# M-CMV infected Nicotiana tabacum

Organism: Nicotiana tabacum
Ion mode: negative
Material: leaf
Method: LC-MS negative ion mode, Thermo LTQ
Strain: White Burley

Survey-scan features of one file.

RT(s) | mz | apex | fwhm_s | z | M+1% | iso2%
324 | 788.5 | 3.8e3 | 6 | - | - | -
324 | 701.6 | 2.8e3 | 6 | - | - | -
324 | 892.2 | 1.1e3 | 5 | - | - | -
324 | 498.5 | 9.7e2 | 2 | - | - | -
324 | 774.4 | 3.0e3 | 2 | - | - | -
324 | 652.7 | 2.6e3 | 16 | - | - | -
324 | 658.8 | 2.5e3 | 5 | - | - | -
324 | 787.8 | 2.0e3 | 5 | - | - | -
324 | 497.6 | 1.6e3 | 2 | - | - | -
324 | 755.5 | 1.6e3 | 7 | - | - | -
324 | 688.8 | 1.5e3 | 4 | - | - | -
324 | 197.3 | 1.3e3 | 5 | - | - | -
324 | 203.1 | 9.1e2 | 5 | - | - | -
324 | 351.4 | 3.7e3 | 3 | - | - | -
324 | 181.1 | 1.7e3 | 13 | - | - | -
324 | 907.9 | 1.1e3 | 4 | - | - | -
325 | 723.7 | 4.0e3 | 2 | - | - | -
325 | 714.6 | 3.8e3 | 11 | 1 | 57 | -
325 | 870.6 | 3.7e3 | 8 | - | - | -
325 | 927.8 | 2.9e3 | 16 | - | - | -
325 | 839.4 | 2.9e3 | 6 | - | - | -
325 | 376.4 | 2.3e3 | 13 | - | - | -
325 | 691.6 | 2.0e3 | 5 | - | - | -
325 | 803.9 | 2.0e3 | 4 | - | - | -
325 | 610.6 | 1.1e3 | 6 | - | - | -
325 | 170.2 | 1.1e3 | 19 | - | - | -
325 | 913.6 | 9.9e2 | 7 | - | - | -
325 | 268.5 | 9.8e2 | 2 | - | - | -
325 | 888.5 | 7.1e2 | 5 | - | - | -
325 | 711.5 | 4.3e3 | 2 | - | - | -
325 | 663.4 | 4.0e3 | 4 | - | - | -
325 | 541.5 | 3.3e3 | 3 | - | - | -
325 | 730.9 | 2.7e3 | 2 | - | - | -
325 | 596.5 | 2.4e3 | 3 | - | - | -
325 | 804.5 | 2.3e3 | 3 | - | - | -
325 | 570.3 | 1.7e3 | 3 | - | - | -
325 | 439.5 | 1.7e3 | 12 | - | - | -
325 | 849.2 | 1.2e3 | 4 | - | - | -
326 | 409.2 | 4.4e3 | 3 | 1 | 38 | -
326 | 529.5 | 4.2e3 | 5 | - | - | -
326 | 286.3 | 2.2e3 | 2 | - | - | -
326 | 663.8 | 2.2e3 | 5 | - | - | -
326 | 741.3 | 1.5e3 | 3 | - | - | -
326 | 212.3 | 1.4e3 | 8 | - | - | -
326 | 752.7 | 9.5e2 | 7 | - | - | -
326 | 393.5 | 8.9e2 | 3 | - | - | -
326 | 355.1 | 4.3e3 | 3 | - | - | -
326 | 941.7 | 1.9e3 | 2 | - | - | -
326 | 651.7 | 1.4e3 | 9 | - | - | -
326 | 619.6 | 1.2e3 | 4 | - | - | -
326 | 822.5 | 1.1e3 | 8 | - | - | -
326 | 232.2 | 1.1e3 | 42 | - | - | -
326 | 692.7 | 9.4e2 | 11 | - | - | -
327 | 379.4 | 4.8e3 | 3 | - | - | -
327 | 407.3 | 4.4e3 | 4 | - | - | -
327 | 396.6 | 4.1e3 | 5 | - | - | -
327 | 172.4 | 3.4e3 | 7 | - | - | -
327 | 579.4 | 3.1e3 | 4 | - | - | -
327 | 511.5 | 2.8e3 | 2 | 1 | 48 | -
327 | 380.3 | 2.1e3 | 3 | - | - | -
327 | 928.2 | 1.5e3 | 4 | - | - | -
327 | 943.4 | 1.5e3 | 3 | - | - | -
327 | 931.7 | 1.1e3 | 4 | - | - | -
327 | 703.7 | 1.0e3 | 4 | - | - | -
327 | 106.3 | 2.5e3 | 19 | - | - | -
327 | 618.6 | 1.7e3 | 4 | - | - | -
327 | 233.2 | 1.3e3 | 11 | - | - | -
328 | 848.4 | 2.8e3 | 3 | - | - | -
328 | 751.6 | 2.8e3 | 9 | - | - | -
328 | 742.0 | 2.2e3 | 5 | - | - | -
328 | 429.3 | 2.0e3 | 3 | - | - | -
328 | 226.3 | 2.0e3 | 10 | - | - | -
328 | 893.2 | 1.4e3 | 3 | - | - | -
328 | 889.6 | 1.3e3 | 4 | - | - | -
328 | 693.3 | 1.0e3 | 4 | - | - | -
328 | 607.5 | 7.3e2 | 3 | - | - | -
328 | 262.4 | 5.4e3 | 3 | - | - | -
328 | 802.9 | 4.5e3 | 6 | - | - | -
328 | 234.4 | 2.8e3 | 2 | - | - | -
328 | 694.8 | 2.4e3 | 4 | - | - | -
328 | 564.6 | 2.3e3 | 4 | - | - | -
328 | 580.3 | 2.1e3 | 2 | - | - | -
328 | 850.5 | 1.7e3 | 9 | - | - | -
328 | 550.6 | 1.6e3 | 14 | - | - | -
328 | 877.8 | 1.5e3 | 8 | - | - | -
328 | 384.3 | 1.5e3 | 6 | - | - | -
328 | 535.6 | 1.2e3 | 7 | - | - | -
328 | 688.7 | 1.1e3 | 5 | - | - | -
328 | 408.4 | 1.0e3 | 5 | - | - | -
328 | 863.7 | 4.8e3 | 14 | - | - | -
328 | 400.1 | 2.4e3 | 2 | - | - | -
328 | 609.5 | 2.3e3 | 3 | - | - | -
328 | 824.6 | 2.1e3 | 2 | - | - | -
328 | 263.3 | 1.9e3 | 3 | - | - | -
328 | 708.9 | 1.9e3 | 5 | - | - | -
328 | 769.6 | 1.8e3 | 3 | 1 | 78 | -
328 | 182.2 | 1.8e3 | 5 | - | - | -
328 | 565.5 | 1.5e3 | 6 | - | - | -
328 | 513.5 | 1.5e3 | 3 | - | - | -
328 | 469.5 | 9.1e2 | 8 | - | - | -
329 | 866.9 | 3.8e3 | 5 | - | - | -
329 | 838.6 | 3.2e3 | 7 | - | - | -
329 | 854.7 | 3.1e3 | 5 | - | - | -
329 | 952.5 | 2.5e3 | 8 | - | - | -
329 | 823.5 | 2.4e3 | 4 | - | - | -
329 | 370.3 | 1.9e3 | 5 | - | - | -
329 | 261.3 | 8.8e2 | 2 | - | - | -
329 | 183.2 | 4.8e3 | 29 | - | - | -
329 | 709.6 | 4.5e3 | 4 | - | - | -
329 | 303.4 | 3.9e3 | 4 | - | - | -
329 | 457.5 | 3.4e3 | 2 | - | - | -
329 | 809.5 | 2.9e3 | 5 | - | - | -
329 | 784.7 | 2.0e3 | 7 | - | - | -
329 | 701.7 | 1.7e3 | 6 | - | - | -
329 | 878.8 | 1.5e3 | 12 | - | - | -
330 | 371.2 | 4.7e3 | 2 | - | - | -
330 | 394.3 | 3.8e3 | 3 | - | - | -
330 | 794.7 | 3.7e3 | 16 | - | - | -
330 | 834.9 | 3.7e3 | 4 | - | - | -
330 | 395.4 | 3.6e3 | 5 | - | - | -
330 | 355.3 | 2.6e3 | 6 | - | - | -
330 | 783.7 | 2.3e3 | 4 | - | - | -
330 | 427.3 | 1.9e3 | 4 | - | - | -
330 | 451.6 | 1.7e3 | 17 | - | - | -
330 | 913.7 | 1.5e3 | 3 | - | - | -
330 | 736.6 | 1.4e3 | 5 | - | - | -
330 | 168.2 | 1.3e3 | 23 | - | - | -
330 | 815.6 | 4.9e3 | 6 | - | - | -
330 | 248.3 | 4.4e3 | 2 | - | - | -
330 | 951.4 | 4.3e3 | 4 | - | - | -
330 | 636.8 | 4.2e3 | 15 | - | - | -
330 | 369.3 | 3.7e3 | 4 | - | - | -
330 | 342.6 | 3.2e3 | 2 | - | - | -
330 | 393.0 | 1.9e3 | 4 | - | - | -
330 | 893.8 | 1.5e3 | 4 | - | - | -
330 | 114.1 | 1.4e3 | 13 | - | - | -
330 | 955.7 | 1.4e3 | 3 | - | - | -
330 | 953.5 | 1.2e3 | 3 | - | - | -
330 | 452.6 | 1.1e3 | 4 | - | - | -
330 | 607.3 | 9.9e2 | 4 | - | - | -
331 | 837.6 | 3.8e3 | 3 | - | - | -
331 | 479.5 | 2.2e3 | 11 | - | - | -
331 | 480.7 | 2.0e3 | 5 | - | - | -
331 | 258.4 | 1.8e3 | 2 | - | - | -
331 | 650.9 | 1.7e3 | 5 | - | - | -
331 | 807.4 | 1.7e3 | 8 | - | - | -
331 | 429.4 | 1.5e3 | 10 | - | - | -
331 | 920.6 | 1.2e3 | 3 | - | - | -
331 | 471.4 | 5.3e3 | 2 | - | - | -
331 | 865.8 | 5.2e3 | 5 | - | - | -
331 | 547.5 | 4.5e3 | 13 | 1 | 46 | -
331 | 870.3 | 3.6e3 | 5 | - | - | -
331 | 889.8 | 2.0e3 | 6 | - | - | -
331 | 541.6 | 1.7e3 | 4 | - | - | -
331 | 100.1 | 1.5e3 | 3 | - | - | -
331 | 264.4 | 1.4e3 | 5 | - | - | -
331 | 462.6 | 1.3e3 | 12 | - | - | -
331 | 545.5 | 1.0e3 | 4 | - | - | -
331 | 693.7 | 8.5e2 | 3 | - | - | -
332 | 864.7 | 3.5e3 | 11 | - | - | -
332 | 673.7 | 2.5e3 | 4 | - | - | -
332 | 497.5 | 2.3e3 | 4 | - | - | -
332 | 728.7 | 2.2e3 | 8 | - | - | -
332 | 797.7 | 2.2e3 | 6 | - | - | -
332 | 180.1 | 1.9e3 | 4 | - | - | -
332 | 915.7 | 1.4e3 | 6 | - | - | -
332 | 745.7 | 1.3e3 | 10 | - | - | -
332 | 615.5 | 1.3e3 | 15 | - | - | -
332 | 321.4 | 4.2e3 | 3 | - | - | -
332 | 902.7 | 3.8e3 | 4 | - | - | -
332 | 520.6 | 3.3e3 | 7 | - | - | -
332 | 478.6 | 2.9e3 | 6 | - | - | -
332 | 927.4 | 2.2e3 | 3 | - | - | -
332 | 392.6 | 2.2e3 | 5 | - | - | -
332 | 382.4 | 1.8e3 | 4 | - | - | -
332 | 738.6 | 1.8e3 | 3 | - | - | -
332 | 849.6 | 1.8e3 | 9 | - | - | -
332 | 634.7 | 1.5e3 | 4 | - | - | -
332 | 929.2 | 1.4e3 | 5 | 1 | 68 | -
332 | 672.8 | 1.2e3 | 3 | - | - | -
332 | 524.5 | 1.1e3 | 7 | - | - | -
332 | 802.4 | 5.7e3 | 6 | - | - | -
332 | 830.3 | 5.3e3 | 13 | - | - | -
332 | 861.2 | 3.6e3 | 8 | - | - | -
332 | 850.7 | 1.7e3 | 2 | - | - | -
332 | 808.2 | 9.6e2 | 2 | - | - | -
333 | 829.6 | 5.1e3 | 4 | - | - | -
333 | 538.7 | 4.0e3 | 17 | - | - | -
333 | 721.4 | 3.7e3 | 2 | - | - | -
333 | 894.1 | 1.9e3 | 18 | 1 | 73 | -
333 | 666.8 | 2.6e3 | 7 | - | - | -
333 | 696.7 | 2.2e3 | 8 | - | - | -
333 | 372.4 | 2.1e3 | 6 | - | - | -
333 | 690.9 | 1.5e3 | 4 | - | - | -
333 | 823.6 | 1.4e3 | 3 | - | - | -
333 | 390.3 | 1.3e3 | 8 | - | - | -
333 | 755.6 | 1.2e3 | 5 | - | - | -
334 | 876.8 | 5.0e3 | 8 | - | - | -
334 | 587.4 | 4.4e3 | 2 | 1 | 43 | -
334 | 701.2 | 4.4e3 | 2 | - | - | -
